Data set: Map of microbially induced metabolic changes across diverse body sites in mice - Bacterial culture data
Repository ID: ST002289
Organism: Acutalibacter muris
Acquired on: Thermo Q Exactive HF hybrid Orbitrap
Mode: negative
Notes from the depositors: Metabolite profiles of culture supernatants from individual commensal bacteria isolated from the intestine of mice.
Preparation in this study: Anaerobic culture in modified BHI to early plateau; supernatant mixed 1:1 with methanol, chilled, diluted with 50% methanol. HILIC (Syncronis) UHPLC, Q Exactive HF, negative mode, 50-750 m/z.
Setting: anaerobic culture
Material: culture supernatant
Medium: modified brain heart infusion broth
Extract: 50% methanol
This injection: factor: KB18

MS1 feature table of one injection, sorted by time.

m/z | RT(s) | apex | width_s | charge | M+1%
183.969 | 288 | 1.1e4 | 20 | - | -
423.196 | 288 | 1.1e4 | 7 | - | -
256.118 | 289 | 8.0e4 | 10 | 1 | 15
358.142 | 289 | 6.0e4 | 4 | 1 | 39
229.959 | 289 | 5.8e4 | 16 | - | -
114.027 | 289 | 3.3e4 | 11 | - | -
240.048 | 289 | 3.2e4 | 12 | - | -
212.001 | 289 | 3.0e4 | 4 | - | -
243.134 | 289 | 2.3e4 | 10 | - | -
130.050 | 289 | 1.7e4 | 13 | - | -
361.008 | 289 | 1.3e4 | 9 | - | -
388.186 | 289 | 7.9e4 | 4 | 1 | 17
85.029 | 289 | 7.4e4 | 12 | - | -
338.170 | 289 | 7.1e4 | 5 | 1 | 17
226.799 | 289 | 6.7e4 | 13 | - | -
162.048 | 289 | 4.2e4 | 11 | - | -
61.997 | 289 | 3.3e4 | 10 | - | -
227.053 | 289 | 2.5e4 | 13 | - | -
165.040 | 289 | 2.1e4 | 10 | - | -
295.946 | 289 | 2.0e4 | 14 | - | -
89.040 | 289 | 1.8e4 | 8 | - | -
436.180 | 289 | 1.8e4 | 7 | - | -
273.977 | 289 | 1.5e4 | 13 | - | -
381.084 | 289 | 1.4e4 | 4 | - | -
406.142 | 289 | 1.2e4 | 2 | - | -
246.949 | 289 | 1.2e4 | 7 | - | -
310.076 | 290 | 4.3e4 | 6 | - | -
144.038 | 290 | 2.6e4 | 13 | - | -
231.955 | 290 | 2.5e4 | 14 | - | -
285.144 | 290 | 2.4e4 | 11 | - | -
144.991 | 290 | 2.1e4 | 4 | - | -
116.006 | 290 | 1.6e4 | 12 | - | -
297.078 | 290 | 1.6e4 | 19 | - | -
217.930 | 290 | 1.5e4 | 19 | - | -
275.965 | 290 | 1.4e4 | 21 | - | -
191.972 | 290 | 1.2e4 | 10 | - | -
308.076 | 291 | 1.3e4 | 4 | - | -
271.985 | 291 | 1.1e4 | 13 | - | -
59.996 | 291 | 1.1e4 | 10 | - | -
130.014 | 291 | 9.5e4 | 6 | - | -
309.042 | 291 | 3.1e4 | 4 | - | -
185.948 | 291 | 3.0e4 | 6 | - | -
95.013 | 291 | 2.9e4 | 11 | - | -
293.113 | 291 | 1.5e4 | 4 | - | -
163.928 | 291 | 1.4e4 | 6 | - | -
607.343 | 291 | 1.1e4 | 6 | - | -
129.975 | 292 | 3.1e4 | 8 | - | -
207.918 | 292 | 3.0e4 | 8 | - | -
270.090 | 292 | 2.9e4 | 16 | - | -
184.072 | 292 | 2.6e4 | 8 | - | -
101.980 | 292 | 2.4e4 | 8 | - | -
248.921 | 292 | 2.2e4 | 19 | - | -
244.849 | 292 | 1.5e4 | 10 | - | -
122.975 | 292 | 1.4e4 | 6 | - | -
183.897 | 292 | 1.1e4 | 12 | - | -
347.093 | 293 | 8.1e4 | 18 | - | -
146.923 | 293 | 7.9e4 | 7 | - | -
146.965 | 293 | 5.5e4 | 6 | - | -
441.197 | 293 | 3.8e4 | 7 | 1 | 19
159.869 | 293 | 3.5e4 | 4 | - | -
278.069 | 293 | 2.7e4 | 6 | - | -
224.826 | 293 | 2.6e4 | 6 | - | -
207.050 | 293 | 2.3e4 | 11 | - | -
397.171 | 293 | 2.1e4 | 7 | - | -
222.829 | 293 | 2.0e4 | 8 | - | -
151.996 | 293 | 1.5e4 | 36 | - | -
427.197 | 293 | 1.5e4 | 3 | - | -
209.918 | 293 | 1.4e4 | 6 | - | -
119.946 | 293 | 1.3e4 | 11 | - | -
259.129 | 293 | 1.2e4 | 11 | - | -
291.876 | 293 | 1.1e4 | 4 | - | -
375.150 | 293 | 9.3e4 | 5 | 1 | 13
332.112 | 293 | 2.1e4 | 5 | - | -
492.218 | 293 | 1.7e4 | 6 | - | -
273.108 | 293 | 1.3e4 | 7 | - | -
118.004 | 294 | 1.2e4 | 67 | - | -
395.129 | 294 | 1.0e5 | 6 | 1 | 15
344.108 | 294 | 4.4e4 | 13 | 1 | 16
366.090 | 294 | 2.7e4 | 6 | - | -
350.129 | 294 | 1.8e4 | 5 | - | -
367.110 | 294 | 1.3e4 | 3 | - | -
300.044 | 294 | 1.1e4 | 5 | - | -
316.084 | 294 | 1.1e4 | 4 | - | -
160.007 | 295 | 3.7e4 | 5 | - | -
369.114 | 295 | 3.6e4 | 26 | - | -
128.008 | 295 | 3.4e4 | 3 | - | -
187.072 | 295 | 3.2e4 | 9 | - | -
328.150 | 295 | 2.3e4 | 8 | - | -
300.082 | 295 | 1.9e4 | 5 | - | -
311.882 | 295 | 1.7e4 | 10 | - | -
397.207 | 295 | 1.6e4 | 11 | - | -
322.064 | 295 | 1.5e4 | 4 | - | -
89.009 | 295 | 1.4e4 | 7 | - | -
146.923 | 296 | 1.0e5 | 3 | - | -
159.869 | 296 | 5.1e4 | 3 | - | -
600.247 | 296 | 3.5e4 | 15 | 1 | 33
351.103 | 296 | 3.0e4 | 5 | - | -
283.053 | 296 | 3.0e4 | 6 | - | -
197.056 | 296 | 2.9e4 | 5 | - | -
201.801 | 296 | 2.3e4 | 11 | - | -
218.816 | 296 | 1.9e4 | 13 | - | -
220.813 | 296 | 1.7e4 | 13 | - | -
239.027 | 296 | 1.3e4 | 6 | - | -
193.815 | 296 | 1.2e4 | 15 | - | -
136.894 | 296 | 1.2e4 | 3 | - | -
199.804 | 296 | 1.1e5 | 14 | - | -
246.097 | 296 | 1.4e4 | 14 | - | -
127.051 | 296 | 1.4e4 | 8 | - | -
246.846 | 296 | 1.2e4 | 15 | - | -
404.181 | 297 | 4.3e4 | 4 | - | -
115.040 | 297 | 2.4e4 | 10 | - | -
125.046 | 297 | 1.6e4 | 7 | - | -
317.134 | 298 | 2.1e4 | 6 | - | -
413.181 | 298 | 1.8e4 | 6 | - | -
117.030 | 298 | 1.5e4 | 7 | - | -
340.150 | 298 | 1.3e4 | 5 | - | -
271.129 | 299 | 1.2e5 | 7 | 1 | 11
406.142 | 299 | 5.4e4 | 4 | 1 | 20
508.275 | 299 | 3.0e4 | 6 | 1 | 28
303.919 | 299 | 2.7e4 | 22 | - | -
345.129 | 299 | 2.7e4 | 6 | - | -
74.024 | 299 | 2.2e4 | 5 | - | -
330.068 | 299 | 1.7e4 | 6 | - | -
326.108 | 299 | 1.2e4 | 9 | - | -
390.115 | 299 | 1.1e4 | 3 | - | -
356.127 | 299 | 2.7e4 | 11 | - | -
375.150 | 300 | 5.9e4 | 5 | - | -
396.114 | 300 | 5.0e4 | 5 | 1 | 20
352.088 | 300 | 3.6e4 | 6 | - | -
303.049 | 300 | 3.5e4 | 6 | - | -
397.171 | 300 | 3.0e4 | 5 | - | -
447.135 | 300 | 2.7e4 | 6 | 1 | 17
441.197 | 300 | 2.1e4 | 4 | - | -
268.069 | 300 | 1.3e4 | 6 | - | -
305.046 | 300 | 1.1e4 | 5 | - | -
461.181 | 300 | 1.1e4 | 3 | - | -
440.067 | 300 | 1.1e4 | 4 | - | -
110.035 | 300 | 1.1e4 | 25 | - | -
241.082 | 301 | 1.0e5 | 5 | 1 | 11
348.131 | 301 | 8.4e4 | 5 | 1 | 13
373.123 | 301 | 6.6e4 | 5 | - | -
335.059 | 301 | 4.7e4 | 6 | 1 | 12
255.821 | 301 | 4.3e4 | 14 | - | -
456.179 | 301 | 4.0e4 | 5 | 1 | 22
257.818 | 301 | 4.0e4 | 15 | - | -
339.896 | 301 | 2.6e4 | 19 | - | -
341.893 | 301 | 2.5e4 | 18 | - | -
305.917 | 301 | 1.9e4 | 15 | - | -
226.082 | 301 | 1.7e4 | 6 | - | -
169.833 | 301 | 1.5e4 | 15 | - | -
259.815 | 301 | 1.3e4 | 17 | - | -
427.197 | 301 | 1.1e4 | 3 | - | -
278.827 | 301 | 1.1e4 | 14 | - | -
319.095 | 301 | 5.7e4 | 4 | 1 | 14
246.061 | 301 | 4.4e4 | 7 | - | -
745.354 | 301 | 3.9e4 | 8 | 1 | 47
275.087 | 301 | 1.5e4 | 8 | - | -
223.071 | 302 | 8.2e4 | 4 | - | -
180.066 | 302 | 5.2e4 | 4 | - | -
277.085 | 302 | 1.4e4 | 4 | - | -
168.066 | 302 | 1.2e4 | 8 | - | -
336.119 | 303 | 1.1e5 | 4 | 1 | 15
326.090 | 303 | 3.4e4 | 5 | - | -
361.135 | 303 | 2.3e4 | 6 | - | -
353.109 | 303 | 2.0e4 | 4 | - | -
375.129 | 303 | 1.9e4 | 6 | - | -
167.836 | 303 | 1.7e4 | 13 | - | -
128.062 | 303 | 1.2e4 | 5 | - | -
283.067 | 304 | 1.1e5 | 6 | 1 | 9
132.030 | 304 | 6.8e4 | 21 | - | -
334.116 | 304 | 3.6e4 | 6 | - | -
181.071 | 304 | 3.0e4 | 12 | - | -
411.223 | 304 | 2.6e4 | 4 | - | -
383.155 | 304 | 1.6e4 | 5 | - | -
419.156 | 304 | 1.6e4 | 6 | - | -
242.102 | 304 | 1.5e4 | 16 | - | -
346.139 | 305 | 5.6e4 | 4 | - | -
185.949 | 305 | 3.7e4 | 17 | - | -
582.312 | 305 | 2.0e4 | 4 | - | -
230.012 | 305 | 1.7e4 | 8 | - | -
201.039 | 305 | 1.3e4 | 4 | - | -
381.084 | 306 | 2.2e4 | 6 | - | -
184.072 | 306 | 1.0e5 | 6 | 1 | 7
228.098 | 306 | 8.7e4 | 5 | 1 | 9
187.024 | 306 | 8.1e4 | 9 | 1 | 7
187.860 | 306 | 3.6e4 | 8 | - | -
92.929 | 306 | 2.5e4 | 15 | - | -
230.066 | 306 | 2.5e4 | 8 | - | -
397.207 | 306 | 2.2e4 | 6 | - | -
183.847 | 306 | 1.9e4 | 7 | - | -
164.835 | 307 | 3.3e4 | 9 | - | -
455.213 | 307 | 2.8e4 | 5 | - | -
375.139 | 307 | 1.2e4 | 7 | - | -
185.844 | 307 | 1.2e4 | 8 | - | -
126.067 | 307 | 1.2e4 | 4 | - | -
115.020 | 307 | 1.2e4 | 15 | - | -
343.089 | 309 | 9.7e4 | 4 | - | -
338.098 | 309 | 3.6e4 | 3 | - | -
360.118 | 309 | 3.6e4 | 3 | - | -
263.999 | 309 | 1.9e4 | 5 | - | -
324.155 | 309 | 1.8e4 | 5 | - | -
560.208 | 309 | 1.5e4 | 3 | - | -
112.040 | 309 | 1.3e4 | 8 | - | -
375.027 | 309 | 1.3e4 | 3 | - | -
68.014 | 309 | 1.3e4 | 5 | - | -
218.066 | 310 | 9.3e4 | 6 | - | -
159.029 | 310 | 7.3e4 | 5 | - | -
311.079 | 310 | 4.7e4 | 3 | 1 | 18
445.153 | 310 | 4.4e4 | 4 | - | -
220.027 | 310 | 4.3e4 | 9 | - | -
390.165 | 310 | 4.3e4 | 4 | 1 | 18
174.040 | 310 | 4.1e4 | 9 | - | -
370.079 | 310 | 3.9e4 | 5 | - | -
441.233 | 310 | 3.4e4 | 4 | - | -
551.212 | 310 | 3.1e4 | 3 | 1 | 25
530.236 | 310 | 2.3e4 | 4 | - | -
280.980 | 310 | 1.8e4 | 15 | - | -
421.032 | 310 | 1.7e4 | 3 | - | -
377.027 | 310 | 1.7e4 | 3 | - | -
557.255 | 310 | 1.1e4 | 4 | - | -
276.099 | 310 | 1.1e4 | 4 | - | -
358.160 | 310 | 1.1e4 | 6 | - | -
260.022 | 310 | 1.1e5 | 4 | 1 | 12
241.082 | 310 | 7.7e4 | 6 | 1 | 12
562.247 | 310 | 4.4e4 | 5 | 1 | 30
186.040 | 310 | 3.5e4 | 6 | - | -
209.066 | 310 | 2.9e4 | 80 | - | -
290.102 | 310 | 2.3e4 | 8 | - | -
153.000 | 310 | 2.1e4 | 4 | - | -
108.935 | 310 | 2.1e4 | 43 | - | -
89.040 | 310 | 2.0e4 | 8 | - | -
243.134 | 310 | 1.8e4 | 11 | - | -
323.977 | 310 | 1.2e4 | 9 | - | -
130.957 | 310 | 1.1e4 | 22 | - | -
535.184 | 311 | 4.2e4 | 3 | - | -
176.056 | 311 | 4.1e4 | 6 | - | -
102.933 | 311 | 3.8e4 | 11 | - | -
284.124 | 311 | 2.8e4 | 8 | - | -
107.035 | 311 | 1.5e4 | 8 | - | -
243.054 | 311 | 1.5e4 | 9 | - | -
409.207 | 311 | 1.4e4 | 10 | - | -
157.050 | 311 | 1.3e4 | 8 | - | -
299.062 | 311 | 1.2e4 | 3 | - | -
170.045 | 311 | 1.1e4 | 7 | - | -
200.055 | 312 | 7.3e4 | 6 | 1 | 10
228.798 | 312 | 6.5e4 | 33 | - | -
125.024 | 312 | 5.4e4 | 10 | - | -
404.181 | 312 | 3.3e4 | 4 | - | -
495.257 | 312 | 2.0e4 | 5 | - | -
121.913 | 312 | 2.0e4 | 12 | - | -
310.101 | 312 | 1.3e4 | 6 | - | -
426.909 | 312 | 1.2e4 | 10 | - | -
128.062 | 312 | 1.1e4 | 14 | - | -
295.051 | 312 | 7.9e4 | 4 | - | -
319.982 | 312 | 6.3e4 | 8 | 1 | 13
344.090 | 312 | 6.1e4 | 4 | - | -
322.070 | 312 | 6.0e4 | 4 | - | -
278.979 | 312 | 5.8e4 | 12 | - | -
95.013 | 312 | 5.8e4 | 8 | - | -
265.074 | 312 | 5.3e4 | 10 | - | -
218.959 | 312 | 4.4e4 | 9 | - | -
290.033 | 312 | 4.4e4 | 4 | - | -
255.071 | 312 | 3.9e4 | 9 | - | -
158.938 | 312 | 3.6e4 | 12 | - | -
544.180 | 312 | 3.5e4 | 4 | - | -
260.074 | 312 | 3.5e4 | 4 | - | -
185.027 | 312 | 3.5e4 | 8 | - | -
360.999 | 312 | 3.4e4 | 4 | - | -
165.040 | 312 | 3.3e4 | 9 | - | -
260.072 | 312 | 3.0e4 | 4 | - | -
405.004 | 312 | 2.9e4 | 4 | - | -
293.048 | 312 | 2.6e4 | 12 | - | -
89.040 | 312 | 2.6e4 | 4 | - | -
297.048 | 312 | 2.5e4 | 3 | - | -
358.999 | 312 | 2.3e4 | 4 | - | -
483.244 | 312 | 2.1e4 | 10 | - | -
138.859 | 312 | 1.9e4 | 13 | - | -
317.033 | 312 | 1.7e4 | 5 | - | -
343.035 | 312 | 1.7e4 | 4 | - | -
412.029 | 312 | 1.6e4 | 6 | - | -
366.072 | 312 | 1.6e4 | 4 | - | -
388.117 | 312 | 1.6e4 | 4 | - | -
362.995 | 312 | 1.4e4 | 4 | - | -
294.097 | 312 | 1.4e4 | 6 | - | -
407.165 | 312 | 1.3e4 | 6 | - | -
228.054 | 312 | 1.1e4 | 4 | - | -
219.033 | 312 | 1.1e4 | 10 | - | -
196.921 | 312 | 1.1e4 | 29 | - | -
541.138 | 312 | 1.1e4 | 3 | - | -
273.108 | 312 | 1.1e4 | 6 | - | -
142.050 | 313 | 6.1e4 | 20 | - | -
136.861 | 313 | 4.0e4 | 29 | - | -
285.144 | 313 | 1.9e4 | 6 | - | -
258.006 | 313 | 1.7e4 | 3 | - | -
384.947 | 313 | 1.6e4 | 4 | - | -
83.014 | 313 | 1.5e4 | 8 | - | -
211.071 | 313 | 1.3e4 | 6 | - | -
73.029 | 313 | 1.1e4 | 6 | - | -
89.008 | 314 | 2.7e4 | 8 | - | -
114.948 | 314 | 2.7e4 | 10 | - | -
136.991 | 314 | 1.9e4 | 6 | - | -
189.040 | 314 | 1.5e4 | 5 | - | -
485.259 | 314 | 1.1e4 | 8 | - | -
100.040 | 314 | 1.1e4 | 10 | - | -
150.916 | 314 | 1.1e4 | 32 | - | -
330.111 | 314 | 6.0e4 | 4 | - | -
218.032 | 314 | 4.5e4 | 8 | - | -
133.991 | 314 | 2.3e4 | 8 | - | -
337.124 | 314 | 2.2e4 | 5 | - | -
117.019 | 314 | 2.2e4 | 56 | - | -
455.213 | 314 | 2.1e4 | 5 | - | -
225.124 | 314 | 1.5e4 | 3 | - | -
182.056 | 314 | 1.5e4 | 6 | - | -
223.045 | 314 | 1.3e4 | 14 | - | -
241.001 | 314 | 1.2e4 | 5 | - | -
367.103 | 315 | 1.0e5 | 8 | 1 | 15
129.019 | 315 | 7.9e4 | 2 | - | -
157.061 | 315 | 4.6e4 | 6 | - | -
102.933 | 315 | 4.3e4 | 19 | - | -
207.050 | 315 | 4.1e4 | 6 | - | -
188.932 | 315 | 2.8e4 | 40 | - | -
217.036 | 315 | 2.4e4 | 8 | - | -
366.107 | 315 | 2.3e4 | 10 | - | -
99.008 | 315 | 1.6e4 | 16 | - | -
256.129 | 315 | 1.5e4 | 7 | - | -
97.029 | 315 | 1.2e4 | 11 | - | -
429.179 | 315 | 1.2e4 | 5 | - | -
239.996 | 315 | 1.2e4 | 3 | - | -
102.956 | 315 | 6.5e4 | 32 | - | -
240.050 | 315 | 3.4e4 | 4 | - | -
284.098 | 315 | 3.0e4 | 78 | - | -
258.914 | 315 | 2.8e4 | 36 | - | -
455.249 | 315 | 2.6e4 | 5 | - | -
104.953 | 315 | 2.1e4 | 27 | - | -
177.040 | 315 | 1.8e4 | 13 | - | -
575.200 | 315 | 1.4e4 | 3 | - | -
214.071 | 315 | 1.2e4 | 8 | - | -
272.124 | 315 | 1.1e4 | 10 | - | -
342.165 | 316 | 1.1e5 | 4 | 1 | 16
320.074 | 316 | 5.1e4 | 67 | - | -
422.140 | 316 | 2.7e4 | 5 | - | -
222.043 | 316 | 2.1e4 | 7 | - | -
159.866 | 316 | 1.5e4 | 17 | - | -
310.064 | 317 | 3.2e4 | 9 | - | -
104.929 | 317 | 1.8e4 | 20 | - | -
192.033 | 317 | 1.2e4 | 4 | - | -
321.108 | 317 | 1.1e4 | 3 | - | -
278.069 | 317 | 2.0e4 | 5 | - | -
334.116 | 317 | 1.3e4 | 5 | - | -
383.192 | 319 | 1.6e4 | 11 | - | -
256.058 | 319 | 3.3e4 | 6 | - | -
266.087 | 319 | 2.1e4 | 7 | - | -
283.077 | 319 | 1.9e4 | 6 | - | -
258.055 | 319 | 1.2e4 | 6 | - | -
441.233 | 320 | 8.9e4 | 6 | 1 | 21
148.918 | 320 | 7.7e4 | 36 | - | -
194.923 | 320 | 7.2e4 | 35 | - | -
164.835 | 320 | 5.7e4 | 10 | - | -
398.090 | 320 | 5.1e4 | 29 | - | -
332.099 | 320 | 5.0e4 | 75 | 1 | 13
254.066 | 320 | 4.4e4 | 6 | - | -
187.860 | 320 | 4.2e4 | 9 | - | -
390.165 | 320 | 3.6e4 | 4 | - | -
180.972 | 320 | 3.5e4 | 20 | - | -
226.035 | 320 | 2.6e4 | 8 | - | -
189.857 | 320 | 1.9e4 | 10 | - | -
136.894 | 320 | 1.9e4 | 30 | - | -
263.102 | 320 | 1.9e4 | 6 | - | -
356.145 | 320 | 1.9e4 | 6 | - | -
185.844 | 320 | 1.9e4 | 7 | - | -
136.909 | 320 | 1.7e4 | 38 | - | -
305.098 | 320 | 1.4e4 | 6 | - | -
432.028 | 320 | 1.2e4 | 29 | - | -
220.081 | 320 | 1.2e4 | 6 | - | -
158.846 | 320 | 1.1e4 | 8 | - | -
346.139 | 321 | 1.0e5 | 4 | 1 | 14
331.107 | 321 | 9.2e4 | 73 | - | -
404.181 | 321 | 4.2e4 | 4 | - | -
183.847 | 321 | 3.2e4 | 7 | - | -
260.915 | 321 | 2.5e4 | 19 | - | -
164.057 | 321 | 1.9e4 | 4 | - | -
579.243 | 321 | 1.5e4 | 4 | - | -
218.066 | 322 | 7.3e4 | 6 | 1 | 8
356.254 | 322 | 4.3e4 | 4 | 1 | 16
92.929 | 322 | 2.8e4 | 14 | - | -
157.011 | 322 | 1.0e5 | 38 | 1 | 4
90.933 | 322 | 7.8e4 | 13 | - | -
331.103 | 322 | 4.3e4 | 77 | - | -
207.050 | 322 | 3.9e4 | 13 | - | -
182.873 | 322 | 3.2e4 | 14 | - | -
180.899 | 322 | 2.6e4 | 39 | - | -
277.154 | 322 | 2.2e4 | 4 | - | -
166.054 | 323 | 5.5e4 | 83 | - | -
438.165 | 323 | 5.1e4 | 3 | 1 | 21
625.300 | 323 | 5.1e4 | 6 | 1 | 31
84.990 | 323 | 4.7e4 | 42 | - | -
469.228 | 323 | 3.5e4 | 4 | 1 | 22
374.129 | 323 | 1.6e4 | 30 | - | -
273.108 | 324 | 1.1e5 | 5 | 1 | 10
217.082 | 324 | 3.1e4 | 6 | - | -
